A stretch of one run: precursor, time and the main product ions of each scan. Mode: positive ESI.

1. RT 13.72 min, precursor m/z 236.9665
191.9124|40.8 189.0253|51.0 178.9397|40.8 177.9692|51.0 170.9838|46.9
170.0300|53.1 165.9281|40.8 159.0050|41.8 158.9874|50.0 154.9476|43.9
153.9507|45.9 141.0380|44.9 139.0218|46.9 138.1010|43.9 136.9395|52.1
134.9567|100.0 126.9894|51.0 105.0758|50.0

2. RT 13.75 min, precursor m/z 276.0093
268.9866|19.5 234.9783|100.0 216.9651|55.7 213.9428|20.9 203.9581|22.4
198.9525|40.0 193.9306|24.8 191.9593|20.5 183.9322|20.9 168.9494|22.9
167.9333|38.6 166.9722|19.0 165.9198|20.5 157.9326|22.4 155.9403|21.4
136.9386|21.4 130.0355|25.2 115.9790|21.9

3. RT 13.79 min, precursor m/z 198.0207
192.9976|35.3 174.9982|65.6 165.0423|43.4 161.9728|34.4 156.9879|36.9
153.9828|41.0 140.9779|62.3 139.9645|31.2 138.9769|100.0 138.8763|37.7
136.9572|38.5 136.9339|31.2 126.1698|38.5 120.9668|58.2 116.9862|45.9
114.9673|46.7 107.0021|54.1 98.8994|46.7

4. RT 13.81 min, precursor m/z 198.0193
183.9695|22.8 176.9975|26.5 174.9912|79.9 158.9835|37.0 156.9799|84.7
144.9221|27.0 140.9848|26.5 140.9624|22.8 138.9761|100.0 138.9021|34.4
122.9608|33.3 117.9444|23.3 116.9909|51.3 114.9716|36.0 101.9660|29.1
87.9439|23.3 79.0778|36.0 74.9247|23.8

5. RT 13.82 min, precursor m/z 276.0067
235.9788|76.5 234.9774|100.0 230.1024|45.2 216.9627|83.5 201.9476|34.8
199.9448|32.2 198.9515|59.1 188.0578|38.3 185.9483|31.3 183.9401|87.8
164.9451|45.2 156.9934|37.4 155.9353|36.5 154.9501|41.7 136.9363|33.0
135.1278|34.8 117.9682|39.1 113.9728|35.6

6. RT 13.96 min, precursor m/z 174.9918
156.9822|100.0 155.9872|44.9 139.9668|47.9 138.9682|37.7 133.0925|46.9
124.0170|33.7 117.9444|39.8 107.0024|57.1

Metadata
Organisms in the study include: Acropora, Porites
Mass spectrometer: maXis
Preparation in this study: Tissue discs extracted in 70% methanol/30% water; Bruker maXis qTOF, water-acetonitrile gradient with 0.1% formic acid, 0.5 ml/min, positive mode data-dependent MS/MS.
This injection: extract: 70% methanol; setting: Malden island; transect sample: D; method: maXis qTOF positive mode; material: coral or algae tissue disc
Title: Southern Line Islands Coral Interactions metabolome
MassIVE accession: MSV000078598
